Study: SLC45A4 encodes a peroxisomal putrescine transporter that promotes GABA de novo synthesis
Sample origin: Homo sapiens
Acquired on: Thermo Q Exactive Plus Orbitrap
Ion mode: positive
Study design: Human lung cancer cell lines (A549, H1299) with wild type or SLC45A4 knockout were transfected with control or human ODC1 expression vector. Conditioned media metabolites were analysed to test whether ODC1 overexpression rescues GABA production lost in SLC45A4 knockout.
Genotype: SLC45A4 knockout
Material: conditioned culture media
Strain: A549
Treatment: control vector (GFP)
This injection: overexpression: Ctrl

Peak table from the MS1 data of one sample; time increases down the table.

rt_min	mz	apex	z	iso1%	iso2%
15.38	606.370	5.4e4	-	-	-
15.43	262.165	3.9e4	-	-	-
15.47	281.048	8.3e4	-	-	-
15.47	153.103	4.0e4	-	-	-
15.47	564.359	4.7e4	-	-	-
15.48	518.317	7.3e4	-	-	-
15.49	451.288	4.5e4	-	-	-
15.50	407.262	4.1e4	-	-	-
15.51	223.046	4.3e4	-	-	-
15.51	144.928	8.7e4	-	-	-
15.52	143.082	3.8e4	-	-	-
15.53	195.114	7.0e4	-	-	-
15.53	112.076	4.5e4	-	-	-
15.55	131.082	5.9e4	-	-	-
15.55	262.982	5.5e4	-	-	-
15.56	430.265	7.2e4	-	-	-
15.56	280.954	4.9e4	-	-	-
15.56	200.005	4.0e4	-	-	-
15.57	252.171	8.5e4	-	-	-
15.57	241.050	6.8e4	-	-	-
15.57	206.129	4.1e4	-	-	-
15.57	429.275	5.3e4	-	-	-
15.57	363.213	4.5e4	-	-	-
15.58	186.995	6.9e4	-	-	-
15.59	124.024	5.4e4	-	-	-
15.59	395.239	3.9e4	-	-	-
15.59	140.002	1.1e5	-	-	-
15.60	183.062	7.9e4	-	-	-
15.60	253.128	1.4e5	-	-	-
15.60	200.023	1.2e5	-	-	-
15.60	127.087	1.2e5	-	-	-
15.60	420.279	5.6e4	-	-	-
15.60	120.102	5.3e4	-	-	-
15.61	328.197	1.9e5	-	-	-
15.61	225.072	1.4e5	-	-	-
15.61	247.004	1.3e5	-	-	-
15.61	402.234	8.8e4	-	-	-
15.61	257.933	4.4e4	-	-	-
15.61	365.106	4.1e4	-	-	-
15.62	222.005	8.5e4	-	-	-
15.63	342.212	7.2e4	-	-	-
15.63	474.291	7.0e4	-	-	-
15.63	203.223	6.8e4	-	-	-
15.63	446.260	4.9e4	-	-	-
15.63	111.017	4.1e4	-	-	-
15.63	460.276	7.0e4	-	-	-
15.63	206.078	6.9e4	-	-	-
15.63	255.120	4.2e4	-	-	-
15.64	416.249	1.0e5	-	-	-
15.64	116.090	8.0e4	-	-	-
15.64	342.176	5.5e4	-	-	-
15.64	504.302	4.7e4	-	-	-
15.64	233.100	4.6e4	-	-	-
15.64	139.012	4.3e4	-	-	-
15.64	302.244	3.8e4	-	-	-
15.65	419.275	2.5e5	-	-	-
15.65	226.129	2.3e5	-	-	-
15.65	113.108	1.2e5	-	-	-
15.65	206.028	1.1e5	-	-	-
15.65	298.186	1.0e5	-	-	-
15.65	166.052	1.0e5	-	-	-
15.65	329.007	5.1e4	-	-	-
15.65	205.107	5.0e4	-	-	-
15.65	206.102	4.4e4	-	-	-
15.65	166.054	4.2e4	-	-	-
15.65	344.192	4.1e4	-	-	-
15.65	146.165	1.9e5	-	-	-
15.65	184.046	1.4e5	-	-	-
15.65	372.223	1.4e5	-	-	-
15.65	358.207	1.4e5	-	-	-
15.65	296.170	5.1e4	-	-	-
15.65	152.203	5.0e4	-	-	-
15.66	314.181	2.4e5	-	-	-
15.66	343.646	2.3e5	-	-	-
15.66	175.001	7.7e4	-	-	-
15.66	244.166	6.5e4	-	-	-
15.66	351.178	5.9e4	-	-	-
15.66	200.989	5.5e4	-	-	-
15.66	261.131	5.0e4	-	-	-
15.66	371.252	5.0e4	-	-	-
15.66	90.092	1.4e5	-	-	-
15.66	167.049	1.2e5	-	-	-
15.66	245.100	4.8e4	-	-	-
15.66	344.146	4.4e4	-	-	-
15.66	344.207	4.1e4	-	-	-
15.66	224.018	3.9e4	-	-	-
15.66	224.121	3.8e4	-	-	-
15.67	165.076	1.3e5	-	-	-
15.67	103.039	6.2e4	-	-	-
15.68	235.118	1.6e5	-	-	-
15.68	152.071	1.1e5	-	-	-
15.68	240.108	5.3e4	-	-	-
15.68	158.067	4.3e4	-	-	-
15.68	164.079	4.0e4	-	-	-
15.68	113.054	3.8e4	-	-	-
15.69	685.282	9.8e4	-	-	-
15.69	267.144	6.7e4	-	-	-
15.69	139.135	5.6e4	-	-	-
15.69	318.264	5.4e4	-	-	-
15.69	503.330	5.3e4	-	-	-
15.69	119.082	5.1e4	-	-	-
15.69	243.983	4.3e4	-	-	-
15.69	368.254	4.9e4	-	-	-
15.69	183.113	4.0e4	-	-	-
15.69	211.095	4.0e4	-	-	-
15.69	109.102	3.9e4	-	-	-
15.70	104.107	1.2e5	-	-	-
15.70	160.097	6.2e4	-	-	-
15.70	227.089	4.2e4	-	-	-
15.70	138.055	8.4e4	-	-	-
15.70	171.113	4.5e4	-	-	-
15.70	157.170	4.4e4	-	-	-
15.71	216.123	4.6e4	-	-	-
15.71	203.053	4.4e4	-	-	-
15.72	182.102	2.5e5	-	-	-
15.72	191.092	5.3e4	-	-	-
15.72	76.076	5.1e4	-	-	-
15.72	150.113	4.7e4	-	-	-
15.72	344.147	4.4e4	-	-	-
15.72	182.139	4.3e4	-	-	-
15.72	134.118	5.0e4	-	-	-
15.72	284.134	3.9e4	-	-	-
15.73	266.124	4.8e4	-	-	-
15.74	254.123	1.2e5	-	-	-
15.74	103.132	5.9e4	-	-	-
15.74	159.113	5.3e4	-	-	-
15.74	176.092	4.9e4	-	-	-
15.74	213.160	4.0e4	-	-	-
15.74	121.040	7.8e4	-	-	-
15.74	204.123	5.7e4	-	-	-
15.74	84.045	5.1e4	-	-	-
15.74	564.360	3.9e4	-	-	-
15.74	337.105	3.9e4	-	-	-
15.75	234.170	1.2e5	-	-	-
15.75	132.066	5.8e4	-	-	-
15.75	241.105	4.9e4	-	-	-
15.76	146.081	1.1e5	-	-	-
15.76	175.119	9.0e4	-	-	-
15.76	113.035	7.9e4	-	-	-
15.76	298.150	6.7e4	-	-	-
15.76	145.097	6.4e4	-	-	-
15.76	199.046	6.1e4	-	-	-
15.76	220.118	6.0e4	-	-	-
15.76	112.040	5.5e4	-	-	-
15.76	327.201	4.0e4	-	-	-
15.76	188.128	2.3e5	-	-	-
15.76	192.123	8.0e4	-	-	-
15.76	281.159	4.9e4	-	-	-
15.77	178.107	8.7e4	-	-	-
15.77	481.317	7.3e4	-	-	-
15.77	208.118	6.3e4	-	-	-
15.77	182.081	5.0e4	-	-	-
15.77	161.092	4.8e4	-	-	-
15.77	141.102	4.7e4	-	-	-
15.77	201.123	4.3e4	-	-	-
15.77	158.067	4.2e4	-	-	-
15.77	399.249	4.1e4	-	-	-
15.77	354.264	3.9e4	-	-	-
15.77	162.076	1.8e5	-	-	-
15.77	141.113	8.9e4	-	-	-
15.77	195.114	7.5e4	-	-	-
15.77	386.239	6.9e4	-	-	-
15.77	147.065	6.6e4	-	-	-
15.77	154.086	5.6e4	-	-	-
15.77	451.288	5.0e4	-	-	-
15.77	168.066	4.7e4	-	-	-
15.77	98.072	4.2e4	-	-	-
15.78	262.907	9.1e4	-	-	-
15.78	113.054	4.0e4	-	-	-
15.79	110.072	5.7e4	-	-	-
15.79	133.061	4.0e4	-	-	-
15.80	190.108	4.6e4	-	-	-
15.80	429.275	4.3e4	-	-	-
15.80	247.227	4.0e4	-	-	-
15.80	164.092	9.0e4	-	-	-
15.80	459.304	8.0e4	-	-	-
15.80	123.085	7.7e4	-	-	-
15.80	175.108	6.9e4	-	-	-
15.80	188.092	6.2e4	-	-	-
15.80	240.925	5.3e4	-	-	-
15.80	184.097	4.9e4	-	-	-
15.80	365.106	4.8e4	-	-	-
15.80	280.175	4.4e4	-	-	-
15.83	120.066	1.2e5	-	-	-
15.83	130.050	9.6e4	-	-	-
15.83	159.076	6.0e4	-	-	-
15.83	117.066	5.1e4	-	-	-
15.83	141.091	4.8e4	-	-	-
15.83	141.041	1.2e5	-	-	-
15.83	210.097	1.1e5	-	-	-
15.83	186.113	8.2e4	-	-	-
15.83	228.123	8.0e4	-	-	-
15.83	180.087	6.7e4	-	-	-
15.83	146.092	5.3e4	-	-	-
15.83	189.123	4.5e4	-	-	-
15.83	185.081	4.5e4	-	-	-
15.83	473.302	4.1e4	-	-	-
15.83	459.806	3.9e4	-	-	-
15.84	132.077	7.7e4	-	-	-
15.84	162.113	4.2e4	-	-	-
